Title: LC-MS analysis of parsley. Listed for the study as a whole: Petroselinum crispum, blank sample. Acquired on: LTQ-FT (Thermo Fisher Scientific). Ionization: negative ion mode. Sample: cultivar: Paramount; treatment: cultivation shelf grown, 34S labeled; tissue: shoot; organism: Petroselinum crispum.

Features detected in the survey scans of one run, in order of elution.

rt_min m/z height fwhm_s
29.13 724.2310 2.9e4 16
29.13 433.1356 2.6e4 14
29.13 681.2093 2.5e4 12
29.17 353.1454 6.7e4 14
29.17 697.2931 4.4e4 12
29.21 449.2031 2.7e4 13
29.39 351.1294 4.3e4 18
29.43 455.1769 3.2e4 16
29.46 537.1824 1.0e5 12
29.50 491.1769 3.2e4 14
29.54 363.1659 6.1e4 18
29.54 497.1876 5.3e4 16
29.54 426.1616 3.3e4 16
29.62 643.2818 3.5e4 18
29.65 513.1824 1.2e5 13
29.65 795.2929 4.1e4 13
29.69 253.0929 4.3e4 63
29.72 494.1151 2.4e4 15
29.76 650.2297 1.3e5 19
29.76 565.1409 7.3e4 15
29.80 927.3353 2.6e4 11
29.90 528.2297 2.3e4 15
29.93 509.1875 4.3e4 13
29.93 218.1035 3.3e4 15
29.93 437.2140 3.0e4 11
29.97 279.1085 5.2e4 33
30.01 727.1928 8.7e4 21
30.01 391.1609 3.8e4 37
30.01 423.0402 3.8e4 21
30.08 343.0868 8.4e4 15
30.11 775.2130 1.2e5 10
30.11 711.2350 7.4e4 15
30.11 565.1408 6.3e4 16
30.11 494.1150 2.4e4 14
30.15 657.1668 2.3e4 10
30.18 375.1659 7.9e4 14
30.22 507.2083 2.8e4 14
30.28 533.1509 7.3e4 16
30.28 907.2723 2.5e4 16
30.38 395.1921 1.2e5 15
30.38 839.3182 3.8e4 12
30.38 951.2980 3.4e4 11
30.42 363.1659 2.3e4 13
30.52 775.3237 7.9e4 11
30.52 523.2034 4.3e4 29
30.56 755.2447 2.8e4 11
30.60 329.0878 3.9e4 15
30.64 741.2460 1.2e5 11
30.64 899.3035 9.7e4 13
30.64 761.3450 2.5e4 15
30.64 413.1587 2.3e4 15
30.67 823.3438 1.0e5 13
30.67 533.1512 5.5e4 15
30.67 725.2507 3.5e4 15
30.67 411.1871 2.2e4 12
30.70 457.1927 9.2e4 12
30.70 301.0564 8.8e4 19
30.70 843.3133 4.0e4 12
30.80 367.1609 3.0e4 12
30.84 779.3187 1.3e5 14
30.87 707.2981 5.6e4 20
30.94 741.2458 9.9e4 13
30.94 545.1725 6.9e4 36
30.94 861.2643 4.4e4 12
30.94 873.2873 3.8e4 13
30.97 375.0932 5.2e4 15
30.97 648.2143 4.5e4 15
31.05 253.0929 3.7e4 9
31.05 427.1820 3.7e4 15
31.09 359.0984 2.3e4 15
31.12 449.2028 3.7e4 15
31.16 301.0563 9.4e4 18
31.16 253.0929 3.6e4 31
31.16 469.1561 3.4e4 15
31.19 439.1455 3.0e4 13
31.23 461.1298 4.2e4 18
31.34 615.2138 2.9e4 12
31.42 621.1666 1.2e5 14
31.46 437.1298 8.1e4 14
31.46 409.1713 4.3e4 21
31.46 391.1244 2.8e4 16
31.50 505.1562 2.4e4 14
31.61 393.1765 7.0e4 77
31.61 509.2238 2.2e4 16
31.61 563.1253 2.2e4 14
31.65 523.2032 4.7e4 23
31.65 253.0929 4.0e4 12
31.65 351.1295 3.7e4 32
31.68 615.2140 2.8e4 12
31.72 653.2658 3.4e4 14
31.72 475.1093 3.3e4 14
31.80 411.1506 9.7e4 16
31.80 469.1557 3.8e4 16
31.80 365.1451 2.9e4 16
31.84 627.1563 1.2e5 29
31.84 377.1816 3.5e4 18
31.88 449.1664 4.7e4 34
31.88 507.2083 4.3e4 18
31.95 478.2055 2.9e4 24
31.98 253.0929 3.7e4 18
32.02 451.1820 3.8e4 31
32.13 405.1037 9.7e4 29
32.13 359.0983 8.5e4 29
32.21 569.2086 5.6e4 16
32.28 501.1248 1.0e5 14
32.32 609.1460 3.7e4 20
32.36 541.1408 2.3e4 14
32.47 457.1924 9.5e4 13
32.51 469.1925 9.6e4 27
32.51 411.1271 4.6e4 22
32.54 405.1401 8.4e4 15
32.58 263.1135 5.8e4 7
32.62 667.2456 9.9e4 11
32.66 253.0929 3.7e4 43
32.66 777.3038 2.7e4 18
32.69 489.1828 2.6e4 36
32.73 413.1666 1.1e5 16
32.73 309.1191 1.1e5 36
32.73 719.2384 6.4e4 11
32.73 653.1704 5.3e4 31
32.73 479.1773 4.7e4 29
32.73 653.2664 4.3e4 34
32.73 831.3151 4.0e4 14
32.73 353.1091 3.2e4 36
32.73 367.1611 2.8e4 18
32.77 787.3249 1.2e5 14
32.77 727.2672 1.2e5 11
32.77 465.1616 4.0e4 34
32.77 757.2776 2.5e4 34
32.77 668.1266 2.5e4 16
32.77 370.0992 2.4e4 36
32.85 649.2200 2.3e4 20
32.88 393.1768 7.4e4 18
32.88 377.1455 2.4e4 27
32.88 601.2145 2.3e4 13
32.95 655.2821 1.1e5 22
32.95 809.2844 2.8e4 22
33.03 645.2251 1.2e5 13
33.03 607.2245 8.0e4 22
33.03 469.0462 2.4e4 18
33.10 789.3404 8.5e4 16
33.10 623.1833 3.5e4 11
33.10 447.1147 3.2e4 13
33.10 669.2619 2.9e4 27
33.10 709.2932 2.3e4 11
33.10 857.3670 2.2e4 18
33.10 393.1556 2.2e4 18
33.14 753.2464 4.9e4 13
33.14 631.2823 3.4e4 16
33.18 315.0721 6.5e4 15
33.18 595.2612 3.0e4 15
33.21 747.2353 3.6e4 13
33.25 877.2976 6.2e4 13
33.25 565.1774 5.0e4 15
33.25 557.1723 4.7e4 13
33.25 855.3146 3.4e4 13
33.25 863.3195 3.0e4 20
33.25 447.1509 2.2e4 37
33.29 769.2766 7.7e4 11
33.29 641.1921 5.3e4 11
33.29 667.2091 2.4e4 22
33.29 494.1515 2.4e4 15
33.33 345.1190 1.2e5 18
33.33 587.1254 2.2e4 13
33.36 881.3285 7.5e4 14
33.44 515.2345 2.6e4 29
33.44 659.2025 2.6e4 27
33.51 541.2500 2.3e4 18
33.55 395.1922 4.9e4 15
33.55 323.1346 2.3e4 24
33.59 379.1610 3.3e4 15
33.62 425.1662 1.1e5 15
33.62 829.3345 3.2e4 12
33.65 899.3401 7.5e4 23
33.65 405.1766 6.1e4 27
33.65 253.0929 3.0e4 134
33.65 601.0884 2.5e4 16
33.65 765.2455 2.4e4 19
33.65 837.2669 2.2e4 14
33.69 931.4029 1.1e5 11
33.69 451.1821 4.6e4 29
33.72 481.2291 7.3e4 18
33.72 1061.3371 5.2e4 11
33.78 927.3712 1.0e5 12
33.78 895.3086 9.7e4 14
33.78 414.1041 6.1e4 14
33.78 907.3091 2.4e4 10
33.81 655.1713 3.2e4 13
33.85 781.2777 6.9e4 11
33.85 335.1347 5.6e4 27
33.85 579.1569 3.7e4 26
33.89 929.3146 3.6e4 17
33.89 905.2810 3.2e4 11
33.89 973.3769 2.5e4 13
33.93 703.3032 6.7e4 17
33.93 655.1348 3.1e4 13
33.93 833.2356 2.5e4 24
33.96 529.1778 5.5e4 17
33.96 471.2084 2.7e4 15
33.96 1223.3340 2.6e4 21
